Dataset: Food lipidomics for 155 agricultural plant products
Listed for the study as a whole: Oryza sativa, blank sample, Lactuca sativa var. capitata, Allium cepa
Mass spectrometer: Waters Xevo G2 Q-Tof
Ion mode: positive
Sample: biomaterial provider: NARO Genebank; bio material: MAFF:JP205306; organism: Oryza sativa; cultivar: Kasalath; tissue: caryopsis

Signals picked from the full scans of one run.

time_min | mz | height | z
6.22 | 213.1466 | 8.9e2 | -
6.22 | 905.7711 | 8.9e2 | -
6.22 | 167.1097 | 8.3e2 | -
6.22 | 217.1105 | 7.1e2 | -
6.22 | 932.7645 | 6.2e2 | -
6.24 | 698.2593 | 1.4e3 | -
6.24 | 700.2497 | 1.1e3 | -
6.24 | 179.1034 | 7.0e2 | -
6.24 | 255.1635 | 6.3e2 | -
6.25 | 698.2511 | 1.2e3 | -
6.25 | 839.6123 | 1.1e3 | 1
6.25 | 517.2943 | 8.4e2 | -
6.25 | 931.7716 | 6.8e2 | -
6.26 | 171.1479 | 1.3e3 | -
6.26 | 449.3341 | 9.2e2 | -
6.26 | 102.0923 | 8.4e2 | -
6.27 | 260.1500 | 7.9e2 | -
6.27 | 237.1802 | 7.0e2 | -
6.28 | 253.1789 | 6.3e2 | -
6.28 | 129.1066 | 1.4e3 | -
6.28 | 167.1043 | 8.6e2 | -
6.28 | 201.1099 | 7.7e2 | -
6.28 | 141.0928 | 6.2e2 | -
6.28 | 519.2880 | 7.4e2 | -
6.28 | 155.1097 | 6.2e2 | -
6.29 | 836.6409 | 1.2e3 | -
6.29 | 835.6165 | 1.2e3 | -
6.29 | 271.1566 | 6.1e2 | -
6.29 | 151.0932 | 1.0e3 | -
6.30 | 213.1558 | 7.7e2 | -
6.30 | 163.1349 | 6.0e2 | -
6.31 | 930.7662 | 9.1e2 | -
6.31 | 371.3140 | 6.6e2 | -
6.31 | 707.6226 | 5.9e2 | -
6.32 | 706.5945 | 8.7e2 | -
6.32 | 648.6025 | 8.0e2 | -
6.32 | 227.2006 | 6.7e2 | -
6.34 | 844.6992 | 1.4e3 | -
6.35 | 844.7160 | 1.1e3 | -
6.35 | 726.7027 | 1.1e3 | -
6.35 | 399.3458 | 1.0e3 | -
6.35 | 727.7162 | 9.0e2 | -
6.35 | 845.6845 | 8.9e2 | -
6.35 | 674.6700 | 8.5e2 | -
6.35 | 253.1475 | 8.0e2 | -
6.35 | 403.2416 | 6.0e2 | -
6.36 | 267.1482 | 1.1e3 | -
6.36 | 845.7046 | 6.6e2 | -
6.36 | 293.1784 | 6.2e2 | -
6.38 | 872.5823 | 1.4e3 | -
6.38 | 849.6561 | 7.7e2 | -
6.38 | 193.1534 | 6.9e2 | -
6.39 | 856.6825 | 1.5e3 | -
6.39 | 780.6594 | 9.2e2 | -
6.39 | 428.3879 | 8.3e2 | -
6.39 | 338.3436 | 7.8e2 | -
6.39 | 846.7168 | 6.8e2 | -
6.41 | 397.3787 | 8.3e2 | -
6.41 | 847.7136 | 6.3e2 | -
6.41 | 711.6496 | 1.2e3 | -
6.41 | 821.7039 | 9.1e2 | 1
6.41 | 171.1369 | 8.4e2 | -
6.41 | 244.1524 | 7.9e2 | -
6.43 | 199.1760 | 6.1e2 | -
6.44 | 211.1387 | 7.3e2 | -
6.44 | 1049.8053 | 5.9e2 | -
6.45 | 185.0834 | 8.0e2 | -
6.46 | 911.7098 | 8.1e2 | -
6.46 | 119.0885 | 6.1e2 | -
6.46 | 912.7667 | 1.3e3 | -
6.46 | 910.7712 | 6.7e2 | -
6.46 | 201.1146 | 6.6e2 | -
6.47 | 979.7794 | 1.7e3 | -
6.47 | 906.7577 | 1.3e3 | -
6.47 | 872.7170 | 1.1e3 | -
6.47 | 449.3295 | 7.0e2 | -
6.47 | 288.1830 | 6.8e2 | -
6.47 | 139.0427 | 6.8e2 | -
6.48 | 227.1257 | 1.5e3 | -
6.48 | 231.1602 | 7.3e2 | -
6.48 | 930.7805 | 6.6e2 | -
6.48 | 873.7046 | 6.5e2 | -
6.48 | 211.0973 | 6.1e2 | -
6.48 | 195.1010 | 6.1e2 | -
6.48 | 190.9554 | 9.9e2 | -
6.48 | 185.1177 | 8.8e2 | -
6.48 | 913.7500 | 8.5e2 | -
6.48 | 839.6467 | 6.0e2 | -
6.49 | 983.6944 | 1.2e3 | -
6.49 | 229.1431 | 1.0e3 | -
6.49 | 444.4031 | 8.3e2 | -
6.49 | 864.6685 | 1.6e3 | -
6.49 | 983.7424 | 6.6e2 | -
6.49 | 274.1628 | 6.3e2 | -
6.50 | 167.1090 | 8.3e2 | -
6.50 | 188.9610 | 1.4e3 | -
6.50 | 215.1292 | 6.1e2 | -
6.50 | 806.6809 | 1.1e3 | -
6.50 | 879.6353 | 9.3e2 | -
6.50 | 155.1098 | 6.6e2 | -
